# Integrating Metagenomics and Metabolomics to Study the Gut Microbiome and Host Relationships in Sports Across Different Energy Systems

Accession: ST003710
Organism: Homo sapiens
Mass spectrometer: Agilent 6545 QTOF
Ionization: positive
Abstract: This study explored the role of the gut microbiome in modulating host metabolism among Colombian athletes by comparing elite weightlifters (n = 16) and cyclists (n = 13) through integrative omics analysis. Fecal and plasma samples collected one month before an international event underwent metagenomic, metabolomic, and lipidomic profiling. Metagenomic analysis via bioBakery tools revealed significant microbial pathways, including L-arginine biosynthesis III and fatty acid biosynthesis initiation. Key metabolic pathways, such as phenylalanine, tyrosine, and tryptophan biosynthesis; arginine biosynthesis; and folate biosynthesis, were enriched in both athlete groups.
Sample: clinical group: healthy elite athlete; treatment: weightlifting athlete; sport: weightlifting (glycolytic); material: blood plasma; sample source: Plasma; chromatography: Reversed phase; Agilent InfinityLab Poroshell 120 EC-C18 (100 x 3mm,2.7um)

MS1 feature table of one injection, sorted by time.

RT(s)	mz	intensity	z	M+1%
865	502.330	1.7e3	-	-
865	239.149	1.7e3	-	-
865	505.349	1.7e3	-	-
865	141.113	1.7e3	-	-
865	768.670	1.4e3	-	-
865	549.415	1.3e3	-	-
865	764.599	1.2e3	-	-
865	75.954	1.2e3	-	-
866	489.356	8.2e3	1	32
866	467.374	6.2e3	-	-
866	449.364	3.9e3	-	-
866	823.530	2.5e3	-	-
866	921.457	2.5e3	-	-
866	121.040	1.6e3	-	-
866	223.170	1.4e3	-	-
866	865.490	1.3e3	-	-
866	617.475	1.2e3	-	-
866	902.482	1.2e3	-	-
867	420.215	7.4e3	-	-
867	547.521	4.8e3	1	53
867	85.941	4.1e3	-	-
867	121.028	3.7e3	-	-
867	587.425	3.0e3	-	-
867	296.129	2.9e3	-	-
867	728.586	2.3e3	-	-
867	513.355	2.2e3	-	-
867	473.364	2.1e3	-	-
867	437.194	1.4e3	-	-
867	587.459	1.3e3	-	-
867	948.474	1.3e3	-	-
868	478.330	4.4e3	-	-
868	355.070	4.3e3	-	-
868	524.453	2.1e3	-	-
868	118.967	1.9e3	-	-
868	579.499	1.3e3	-	-
869	716.517	5.8e3	1	38
869	863.508	1.4e3	-	-
869	865.520	1.3e3	-	-
869	349.296	1.3e3	-	-
869	101.060	1.3e3	-	-
869	588.517	1.2e3	-	-
870	338.377	2.2e3	-	-
870	719.537	1.4e3	-	-
870	777.522	1.3e3	-	-
870	607.441	1.2e3	-	-
870	312.363	1.2e3	-	-
871	281.248	4.4e3	-	-
871	885.501	2.2e3	-	-
871	719.579	1.8e3	-	-
871	676.492	1.7e3	-	-
871	854.464	1.7e3	-	-
871	822.594	1.5e3	-	-
872	533.382	4.9e3	-	-
872	754.575	4.3e3	-	-
872	565.412	3.2e3	2	71
872	587.513	2.5e3	-	-
872	922.464	1.8e3	-	-
872	463.341	1.8e3	-	-
872	141.114	1.7e3	-	-
872	102.955	1.5e3	-	-
873	493.350	3.1e3	-	-
873	684.562	2.4e3	-	-
873	453.358	2.3e3	-	-
873	263.237	1.8e3	-	-
873	821.624	1.7e3	-	-
873	751.554	1.7e3	-	-
873	557.382	1.4e3	-	-
874	672.491	6.8e3	1	39
874	552.403	6.5e3	1	43
874	797.588	2.9e3	-	-
874	98.972	1.8e3	-	-
874	337.168	1.6e3	-	-
875	57.935	4.6e3	-	-
875	543.399	3.6e3	2	69
875	798.615	2.3e3	-	-
875	923.493	2.0e3	-	-
875	93.956	1.9e3	-	-
875	933.507	1.3e3	-	-
876	507.366	3.8e3	-	-
876	461.324	2.3e3	-	-
876	777.470	2.0e3	-	-
876	412.295	2.0e3	-	-
876	376.319	1.9e3	-	-
876	501.394	1.5e3	-	-
876	391.356	1.4e3	-	-
876	865.527	1.4e3	-	-
876	298.380	1.4e3	-	-
876	357.230	1.4e3	-	-
876	321.315	1.3e3	-	-
876	899.494	1.3e3	-	-
876	836.669	1.2e3	-	-
877	336.327	7.4e3	1	33
877	905.483	5.7e3	-	-
877	390.314	3.3e3	-	-
877	319.299	2.9e3	-	-
877	435.348	2.1e3	-	-
877	577.408	2.0e3	-	-
877	374.303	1.8e3	-	-
877	389.342	1.4e3	-	-
877	340.349	1.2e3	-	-
878	628.465	6.5e3	1	49
878	521.384	2.4e3	-	-
878	335.295	2.3e3	-	-
878	734.605	2.2e3	-	-
878	745.556	1.8e3	-	-
878	757.675	1.6e3	-	-
878	816.638	1.6e3	-	-
878	417.336	1.4e3	-	-
878	281.051	1.3e3	-	-
878	763.559	1.3e3	-	-
879	766.533	4.9e3	-	-
879	493.389	4.6e3	-	-
879	184.089	2.3e3	-	-
879	788.349	2.2e3	-	-
879	115.964	2.1e3	-	-
879	122.054	1.7e3	-	-
879	890.527	1.5e3	-	-
880	161.097	6.6e3	-	-
880	135.044	5.8e3	-	-
880	797.453	4.4e3	1	62
880	920.456	2.4e3	-	-
880	886.504	2.4e3	-	-
880	747.572	2.4e3	-	-
880	499.374	2.2e3	-	-
880	771.574	1.9e3	-	-
880	236.238	1.8e3	-	-
880	506.360	1.5e3	-	-
880	911.520	1.5e3	-	-
880	904.527	1.3e3	-	-
880	892.517	1.2e3	-	-
880	880.530	1.2e3	-	-
881	484.437	7.4e3	-	-
881	531.366	4.0e3	-	-
881	774.630	2.8e3	-	-
881	62.929	2.4e3	-	-
881	568.480	1.6e3	-	-
882	311.314	2.5e3	-	-
882	479.333	1.9e3	-	-
882	719.571	1.8e3	-	-
882	878.476	1.4e3	-	-
882	132.102	1.3e3	-	-
882	772.521	1.2e3	-	-
883	764.603	1.8e3	-	-
883	774.657	1.7e3	-	-
883	736.576	1.3e3	-	-
883	587.456	1.2e3	-	-
884	510.452	5.4e3	-	-
884	728.587	1.8e3	-	-
884	822.597	1.8e3	-	-
884	714.503	1.6e3	-	-
884	256.264	1.5e3	-	-
884	407.335	1.4e3	-	-
885	797.588	3.6e3	-	-
885	512.415	1.5e3	-	-
887	503.410	3.2e3	-	-
887	713.501	2.6e3	-	-
887	807.630	2.6e3	-	-
887	565.411	1.7e3	-	-
887	764.598	1.7e3	-	-
888	465.217	3.7e3	-	-
888	441.298	3.4e3	-	-
888	81.070	2.4e3	-	-
888	561.488	2.0e3	-	-
888	463.341	1.7e3	-	-
888	773.651	1.7e3	-	-
888	717.521	1.3e3	-	-
889	239.237	6.2e3	-	-
889	257.248	5.2e3	-	-
889	429.374	4.8e3	-	-
889	378.298	2.9e3	-	-
889	353.267	2.3e3	-	-
889	399.252	2.1e3	-	-
889	848.630	1.7e3	-	-
889	137.133	1.6e3	-	-
889	702.561	1.6e3	-	-
889	513.355	1.5e3	-	-
889	419.354	1.2e3	-	-
890	728.558	1.7e3	-	-
890	836.669	1.7e3	-	-
890	743.612	1.5e3	-	-
890	505.352	1.4e3	-	-
891	746.570	4.2e3	-	-
891	640.537	2.8e3	-	-
891	718.597	2.5e3	-	-
891	461.324	1.8e3	-	-
891	946.469	1.7e3	-	-
891	102.092	1.5e3	-	-
891	816.625	1.5e3	-	-
892	414.431	3.5e3	-	-
892	444.348	3.2e3	-	-
892	889.529	2.1e3	-	-
892	84.946	2.0e3	-	-
892	745.556	2.0e3	-	-
892	485.357	1.9e3	-	-
892	849.558	1.9e3	-	-
892	105.034	1.6e3	-	-
892	776.606	1.4e3	-	-
893	250.087	7.6e3	-	-
893	536.468	5.9e3	-	-
893	265.253	5.3e3	-	-
893	445.368	3.2e3	-	-
893	198.186	2.9e3	-	-
893	135.117	2.7e3	-	-
893	515.372	2.5e3	-	-
893	475.378	2.3e3	-	-
893	107.086	2.3e3	-	-
893	776.572	2.3e3	-	-
893	149.132	1.7e3	-	-
893	878.460	1.4e3	-	-
893	96.938	1.3e3	-	-
894	269.227	7.8e3	-	-
894	930.493	4.1e3	1	71
894	888.520	2.1e3	-	-
894	800.535	1.5e3	-	-
894	520.437	1.5e3	-	-
894	501.394	1.4e3	-	-
895	574.387	4.6e3	1	49
895	755.575	3.1e3	-	-
895	114.092	2.2e3	-	-
895	177.112	1.9e3	-	-
895	757.669	1.9e3	-	-
895	912.517	1.5e3	-	-
895	470.422	1.2e3	-	-
896	910.513	2.7e3	-	-
896	473.363	2.4e3	-	-
896	458.348	2.0e3	-	-
896	905.514	1.5e3	-	-
896	898.469	1.5e3	-	-
897	305.248	3.8e3	-	-
897	481.351	3.2e3	-	-
897	354.337	2.8e3	-	-
897	407.335	2.5e3	-	-
897	896.452	2.3e3	1	70
897	499.373	2.0e3	-	-
897	513.356	1.8e3	-	-
897	865.530	1.4e3	-	-
897	887.505	1.4e3	-	-
897	972.468	1.2e3	-	-
898	596.510	4.5e3	-	-
898	755.595	1.9e3	-	-
898	815.576	1.7e3	-	-
898	865.514	1.5e3	-	-
898	879.474	1.2e3	-	-
899	279.093	2.7e3	-	-
899	864.491	2.1e3	-	-
899	933.508	2.1e3	-	-
899	826.564	2.0e3	-	-
899	890.524	1.6e3	-	-
899	560.402	1.6e3	-	-
899	855.582	1.6e3	-	-
899	349.295	1.5e3	-	-
899	803.538	1.4e3	-	-
899	860.611	1.2e3	-	-
900	928.485	1.8e3	-	-
900	158.155	1.5e3	-	-
900	948.470	1.4e3	-	-
901	270.279	2.9e3	-	-
901	776.522	1.7e3	-	-
902	645.498	5.4e3	1	38
902	816.639	1.9e3	-	-
902	850.565	1.5e3	-	-
902	775.634	1.2e3	-	-
903	672.528	3.1e3	1	44
903	338.377	2.1e3	-	-
903	773.653	1.8e3	-	-
903	557.382	1.7e3	-	-
904	408.333	7.0e3	-	-
904	531.367	3.5e3	-	-
904	363.311	3.0e3	-	-
904	597.512	2.6e3	-	-
904	848.648	2.3e3	-	-
904	573.449	1.9e3	-	-
904	562.417	1.7e3	-	-
904	435.347	1.5e3	-	-
905	71.086	8.1e3	-	-
905	57.070	8.0e3	-	-
905	97.101	7.9e3	-	-
905	406.330	6.7e3	-	-
905	85.102	5.7e3	-	-
905	221.227	5.5e3	-	-
905	515.372	5.2e3	-	-
905	137.132	5.1e3	-	-
905	81.070	5.0e3	-	-
905	69.070	4.9e3	-	-
905	111.117	4.8e3	-	-
905	467.374	4.1e3	-	-
905	491.373	3.9e3	-	-
905	519.404	3.8e3	1	49
905	125.132	3.7e3	-	-
905	541.387	3.7e3	-	-
905	475.340	3.6e3	-	-
905	433.210	3.6e3	-	-
905	552.484	3.5e3	1	50
905	119.086	3.5e3	-	-
905	67.055	3.2e3	-	-
905	485.324	3.0e3	-	-
905	487.340	2.8e3	-	-
905	633.471	2.5e3	-	-
905	339.272	2.1e3	-	-
905	575.392	1.8e3	-	-
905	600.471	1.7e3	-	-
905	686.574	1.5e3	-	-
906	354.337	8.0e3	-	-
906	619.491	6.3e3	1	57
906	507.367	5.9e3	-	-
906	533.381	4.1e3	-	-
906	578.419	3.2e3	-	-
906	337.310	2.9e3	-	-
906	395.362	2.6e3	-	-
906	635.477	2.4e3	-	-
906	743.614	2.3e3	-	-
906	517.388	2.3e3	-	-
906	705.526	2.1e3	-	-
906	591.460	1.9e3	-	-
906	689.560	1.7e3	-	-
907	489.356	6.0e3	1	45
907	279.232	5.0e3	-	-
907	724.529	4.8e3	-	-
907	706.539	3.9e3	-	-
907	475.379	3.1e3	-	-
907	543.402	2.8e3	-	-
907	599.465	2.3e3	-	-
907	77.039	2.2e3	-	-
907	579.423	2.2e3	-	-
907	425.364	2.1e3	-	-
907	297.243	1.8e3	-	-
907	419.352	1.7e3	-	-
907	405.374	1.3e3	-	-
908	281.248	7.8e3	1	19
908	805.617	7.7e3	-	-
908	263.237	6.8e3	-	-
908	449.363	5.6e3	1	38
908	789.561	3.4e3	-	-
908	431.353	2.9e3	-	-
908	776.521	2.8e3	-	-
908	299.258	2.4e3	-	-
908	794.510	2.4e3	-	-
908	593.477	2.4e3	-	-
908	824.610	2.4e3	1	62
908	802.574	2.3e3	-	-
908	541.451	2.3e3	-	-
908	700.526	2.1e3	-	-
908	465.359	1.9e3	-	-
908	563.427	1.9e3	-	-
908	859.597	1.6e3	-	-
909	754.576	8.0e3	1	51
909	846.539	6.5e3	1	63
909	774.565	6.3e3	1	54
909	337.201	6.0e3	-	-
909	797.588	5.5e3	-	-
909	814.573	5.4e3	1	46
909	802.537	5.4e3	1	57
909	463.340	5.4e3	1	35
909	835.661	4.6e3	-	-
909	584.474	4.6e3	1	45
909	825.556	3.9e3	1	74
909	559.398	3.3e3	-	-
909	779.602	3.3e3	-	-
909	770.515	2.7e3	1	64
909	816.644	2.7e3	-	-
909	872.553	2.1e3	-	-
909	559.472	2.1e3	-	-
909	852.553	2.0e3	-	-
909	854.462	1.5e3	-	-
909	589.446	1.5e3	-	-
910	746.569	5.4e3	-	-
910	704.523	4.5e3	-	-
910	798.617	4.3e3	-	-
910	147.080	4.1e3	-	-
910	575.467	3.4e3	1	37
910	537.415	3.1e3	-	-
910	707.541	3.1e3	-	-
910	821.589	2.6e3	-	-
910	824.650	2.3e3	1	69
910	433.368	2.2e3	-	-
910	721.595	1.7e3	-	-
910	541.397	1.6e3	-	-
911	347.280	4.4e3	-	-
911	821.625	3.6e3	-	-
911	184.088	2.5e3	-	-
911	195.123	2.5e3	-	-
911	141.113	2.0e3	-	-
911	751.555	1.6e3	-	-
911	298.380	1.6e3	-	-
912	774.597	6.1e3	-	-
912	508.458	3.7e3	-	-
912	319.299	3.1e3	-	-
912	836.664	2.7e3	-	-
912	224.128	2.7e3	-	-
912	107.049	2.2e3	-	-
912	848.628	1.7e3	-	-
912	813.550	1.6e3	-	-
912	801.539	1.5e3	-	-
913	755.597	2.2e3	-	-
913	800.610	2.1e3	-	-
913	151.097	2.0e3	-	-
913	933.508	1.8e3	-	-
913	866.495	1.6e3	-	-
913	383.204	1.6e3	-	-
914	716.558	5.2e3	-	-
